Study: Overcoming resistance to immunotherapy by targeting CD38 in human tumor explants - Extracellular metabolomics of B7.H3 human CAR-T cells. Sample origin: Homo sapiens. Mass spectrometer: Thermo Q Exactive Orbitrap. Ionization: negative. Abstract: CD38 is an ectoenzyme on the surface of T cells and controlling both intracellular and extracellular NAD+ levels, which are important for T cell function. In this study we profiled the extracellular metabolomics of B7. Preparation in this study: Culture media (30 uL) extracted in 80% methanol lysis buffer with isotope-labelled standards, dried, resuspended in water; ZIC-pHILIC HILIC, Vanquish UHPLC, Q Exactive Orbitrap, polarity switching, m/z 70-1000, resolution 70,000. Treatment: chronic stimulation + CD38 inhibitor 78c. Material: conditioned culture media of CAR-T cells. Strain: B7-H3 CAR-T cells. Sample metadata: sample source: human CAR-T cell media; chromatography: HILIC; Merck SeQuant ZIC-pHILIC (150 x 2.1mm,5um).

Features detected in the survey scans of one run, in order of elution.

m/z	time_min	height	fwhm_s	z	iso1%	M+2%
343.051	8.32	3.0e5	8	-	-	-
128.983	8.32	2.5e5	25	-	-	-
335.063	8.32	2.2e5	9	-	-	-
181.079	8.32	1.6e5	5	-	-	-
97.004	8.32	1.6e5	14	-	-	-
354.108	8.34	1.1e6	9	-	-	-
224.762	8.34	3.0e5	10	-	-	-
333.068	8.34	2.5e5	6	-	-	-
104.007	8.36	5.2e5	9	-	-	-
222.764	8.36	3.8e5	10	-	-	-
304.680	8.36	3.6e5	12	-	-	-
180.812	8.36	2.2e5	9	-	-	-
220.766	8.36	1.8e5	7	-	-	-
338.076	8.38	1.2e6	8	-	-	-
349.038	8.38	1.0e6	12	-	-	-
321.043	8.38	9.2e5	10	-	-	-
351.054	8.38	7.9e5	8	1	24	-
293.068	8.38	5.7e5	12	-	-	-
142.917	8.38	4.4e5	13	-	-	-
302.682	8.38	3.3e5	9	-	-	-
247.062	8.38	1.8e5	13	-	-	-
270.927	8.38	1.8e5	8	-	-	-
93.034	8.38	1.7e5	85	-	-	-
123.902	8.38	1.6e5	10	-	-	-
135.024	8.40	1.2e6	6	-	-	-
329.072	8.40	8.9e5	10	-	-	-
140.919	8.40	4.6e5	12	-	-	-
203.036	8.40	4.1e5	9	-	-	-
157.011	8.40	4.1e5	7	-	-	-
189.021	8.40	4.0e5	21	-	-	-
163.061	8.40	3.2e5	15	-	-	-
135.012	8.40	2.3e5	9	-	-	-
101.004	8.40	1.9e5	7	-	-	-
385.024	8.40	1.8e5	10	-	-	-
121.050	8.40	1.5e5	28	-	-	-
299.061	8.41	8.9e5	9	-	-	-
313.022	8.41	7.4e5	7	-	-	-
178.815	8.41	5.5e5	12	-	-	-
369.013	8.41	4.3e5	10	-	-	-
114.031	8.41	3.4e5	23	-	-	-
